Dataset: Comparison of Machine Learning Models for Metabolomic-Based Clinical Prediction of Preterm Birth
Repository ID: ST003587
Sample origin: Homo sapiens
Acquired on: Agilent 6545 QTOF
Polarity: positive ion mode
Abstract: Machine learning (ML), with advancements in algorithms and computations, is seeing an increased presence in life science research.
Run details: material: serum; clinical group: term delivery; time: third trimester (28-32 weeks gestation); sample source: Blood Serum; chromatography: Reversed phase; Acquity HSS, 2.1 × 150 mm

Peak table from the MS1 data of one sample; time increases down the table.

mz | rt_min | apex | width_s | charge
408.307 | 12.79 | 1.0e3 | 5 | -
469.387 | 12.88 | 1.5e3 | 3 | 1
514.445 | 12.89 | 1.1e3 | 3 | 1
521.418 | 12.89 | 9.7e2 | 4 | -
535.333 | 12.89 | 5.1e2 | 3 | -
431.383 | 12.92 | 1.1e3 | 3 | -
584.487 | 12.94 | 6.9e2 | 3 | -
559.130 | 12.94 | 5.3e2 | 1 | -
408.307 | 12.95 | 3.5e3 | 4 | 1
535.333 | 12.95 | 6.2e2 | 5 | -
513.352 | 12.96 | 2.3e3 | 3 | 1
537.411 | 12.96 | 1.6e3 | 3 | 1
605.375 | 12.96 | 9.5e2 | 3 | -
250.178 | 12.96 | 6.5e2 | 6 | -
489.354 | 12.96 | 1.2e3 | 4 | 1
559.394 | 12.96 | 1.1e3 | 3 | 1
541.384 | 12.96 | 1.0e3 | 4 | 1
543.400 | 12.96 | 7.8e2 | 5 | -
511.335 | 12.96 | 6.0e2 | 4 | -
515.369 | 12.97 | 1.5e3 | 4 | 1
493.325 | 12.97 | 8.2e2 | 4 | 1
266.173 | 12.97 | 7.4e2 | 6 | -
537.351 | 12.97 | 6.9e2 | 4 | -
675.378 | 12.97 | 5.9e2 | 3 | -
158.964 | 12.98 | 2.1e3 | 6 | -
140.068 | 12.98 | 1.0e3 | 6 | -
586.503 | 12.98 | 9.9e2 | 4 | 1
216.923 | 12.98 | 7.7e2 | 30 | -
437.192 | 12.98 | 6.7e2 | 7 | -
90.976 | 12.98 | 2.0e3 | 5 | -
243.941 | 12.98 | 8.3e2 | 18 | -
539.368 | 12.99 | 6.0e2 | 5 | -
430.912 | 12.99 | 5.0e2 | 118 | -
517.384 | 13.00 | 5.0e2 | 5 | -
397.215 | 13.02 | 6.6e2 | 8 | -
395.219 | 13.03 | 1.9e3 | 8 | -
146.980 | 13.06 | 2.1e3 | 5 | -
184.986 | 13.06 | 1.6e3 | 4 | -
143.958 | 13.06 | 9.8e2 | 4 | -
116.972 | 13.06 | 6.3e2 | 3 | -
103.955 | 13.07 | 1.0e3 | 4 | -
514.445 | 13.07 | 8.0e2 | 5 | -
186.981 | 13.07 | 6.7e2 | 4 | -
406.328 | 13.09 | 2.0e3 | 9 | -
489.354 | 13.10 | 9.9e2 | 4 | 1
615.458 | 13.11 | 9.5e2 | 5 | 1
829.723 | 13.11 | 5.0e2 | 6 | -
158.964 | 13.11 | 1.8e3 | 8 | -
140.068 | 13.11 | 1.2e3 | 6 | -
517.385 | 13.11 | 6.3e2 | 9 | -
535.396 | 13.12 | 3.0e3 | 3 | 1
90.976 | 13.12 | 1.6e3 | 4 | -
557.378 | 13.12 | 1.1e3 | 3 | 1
617.473 | 13.12 | 1.0e3 | 4 | 1
535.333 | 13.12 | 8.0e2 | 4 | -
493.325 | 13.12 | 7.0e2 | 4 | -
266.172 | 13.12 | 6.5e2 | 5 | -
539.367 | 13.12 | 5.6e2 | 5 | -
543.400 | 13.12 | 6.3e2 | 4 | -
611.425 | 13.12 | 5.1e2 | 3 | -
515.368 | 13.12 | 5.1e2 | 4 | -
607.391 | 13.13 | 3.1e3 | 3 | 1
589.443 | 13.13 | 1.1e3 | 4 | 1
463.375 | 13.13 | 7.5e2 | 3 | -
541.384 | 13.13 | 7.3e2 | 3 | -
107.966 | 13.13 | 5.9e2 | 79 | -
675.378 | 13.13 | 5.7e2 | 3 | -
639.455 | 13.13 | 5.1e2 | 4 | -
523.358 | 13.13 | 4.8e2 | 4 | -
294.938 | 13.13 | 6.0e2 | 22 | -
425.359 | 13.14 | 8.6e2 | 6 | -
380.208 | 13.17 | 2.2e3 | 9 | 1
339.182 | 13.18 | 7.7e2 | 9 | -
254.247 | 13.20 | 5.0e2 | 14 | -
460.268 | 13.24 | 5.5e2 | 36 | -
224.164 | 13.40 | 5.3e2 | 191 | -
414.326 | 13.56 | 5.0e2 | 185 | -
124.087 | 13.60 | 8.9e2 | 99 | -
494.565 | 13.76 | 5.4e2 | 77 | -
365.135 | 13.78 | 8.9e2 | 95 | -
460.268 | 14.06 | 5.3e2 | 27 | -
542.477 | 14.07 | 9.5e2 | 4 | 1
617.474 | 14.08 | 2.1e3 | 3 | 1
519.401 | 14.08 | 2.1e3 | 3 | 1
640.549 | 14.08 | 6.2e2 | 4 | 1
382.224 | 14.09 | 7.2e2 | 5 | -
341.198 | 14.09 | 4.8e2 | 5 | -
274.273 | 14.10 | 5.2e2 | 8 | -
523.599 | 14.17 | 5.1e2 | 72 | -
105.953 | 14.18 | 6.5e2 | 100 | -
522.596 | 14.20 | 1.2e3 | 73 | -
146.980 | 14.35 | 3.2e3 | 100 | -
436.341 | 14.40 | 6.4e2 | 5 | -
413.265 | 14.40 | 1.9e3 | 5 | 1
393.296 | 14.46 | 1.2e3 | 5 | -
121.966 | 14.47 | 5.7e2 | 99 | -
103.955 | 14.48 | 1.5e3 | 100 | -
630.236 | 14.54 | 5.4e2 | 4 | -
629.233 | 14.55 | 1.2e3 | 5 | -
284.115 | 14.55 | 1.1e3 | 5 | -
581.238 | 14.55 | 7.0e2 | 4 | -
584.261 | 14.56 | 1.1e3 | 6 | -
283.108 | 14.56 | 8.3e2 | 4 | -
607.251 | 14.56 | 7.7e2 | 5 | 1
299.139 | 14.57 | 1.5e3 | 5 | -
641.189 | 14.58 | 6.0e2 | 7 | -
93.956 | 14.69 | 6.3e2 | 19 | -
338.341 | 14.69 | 2.2e3 | 7 | 1
84.945 | 14.71 | 8.1e2 | 15 | -
116.952 | 14.71 | 9.0e2 | 15 | -
140.995 | 14.72 | 3.4e3 | 17 | -
244.885 | 14.72 | 5.6e2 | 15 | -
91.008 | 14.73 | 1.7e3 | 9 | -
118.967 | 14.73 | 1.4e3 | 16 | -
114.956 | 14.74 | 2.2e3 | 13 | -
142.991 | 14.74 | 1.3e3 | 17 | -
101.964 | 14.74 | 1.2e3 | 15 | -
77.940 | 14.74 | 1.1e3 | 13 | -
125.972 | 14.74 | 5.1e2 | 16 | -
100.956 | 14.74 | 2.6e3 | 13 | -
174.956 | 14.74 | 8.8e2 | 9 | -
252.973 | 14.74 | 5.0e2 | 26 | -
285.911 | 14.74 | 4.9e2 | 13 | -
92.503 | 14.75 | 1.2e3 | 9 | -
111.020 | 14.75 | 1.0e3 | 12 | -
133.930 | 14.75 | 1.0e3 | 10 | -
112.018 | 14.75 | 5.8e2 | 13 | -
99.969 | 14.75 | 3.5e3 | 15 | -
75.945 | 14.75 | 2.5e3 | 14 | -
245.880 | 14.75 | 1.5e3 | 12 | -
286.906 | 14.75 | 1.0e3 | 14 | -
139.987 | 14.76 | 3.4e3 | 15 | -
284.910 | 14.76 | 2.9e3 | 13 | -
69.994 | 14.76 | 2.0e3 | 8 | -
141.983 | 14.76 | 1.3e3 | 14 | -
126.967 | 14.76 | 9.5e2 | 12 | -
135.926 | 14.76 | 6.9e2 | 10 | -
128.963 | 14.76 | 4.7e2 | 12 | -
117.959 | 14.76 | 2.0e3 | 9 | -
92.006 | 14.76 | 1.1e3 | 8 | -
92.948 | 14.76 | 5.0e2 | 10 | -
423.250 | 14.76 | 5.0e2 | 22 | -
160.949 | 14.77 | 1.3e3 | 10 | -
70.991 | 14.77 | 8.2e2 | 8 | -
102.955 | 14.77 | 5.9e2 | 15 | -
162.945 | 14.77 | 5.1e2 | 9 | -
188.979 | 14.77 | 8.8e2 | 15 | -
147.952 | 14.77 | 5.2e2 | 15 | -
203.971 | 14.78 | 2.1e3 | 10 | -
78.999 | 14.78 | 1.2e3 | 9 | -
117.979 | 14.78 | 8.7e2 | 15 | -
281.247 | 14.82 | 1.6e3 | 10 | 1
317.268 | 14.82 | 9.8e2 | 11 | -
654.430 | 14.82 | 6.3e2 | 12 | -
299.258 | 14.83 | 9.4e2 | 8 | -
614.534 | 14.90 | 6.1e2 | 13 | -
619.490 | 14.91 | 2.0e3 | 11 | 1
653.427 | 14.92 | 1.7e3 | 13 | -
655.424 | 14.93 | 6.3e2 | 12 | -
243.884 | 15.05 | 1.6e3 | 4 | -
90.507 | 15.05 | 1.4e3 | 3 | -
99.969 | 15.05 | 8.5e2 | 2 | -
829.724 | 15.06 | 7.0e2 | 2 | -
959.961 | 17.83 | 5.1e2 | 30 | -
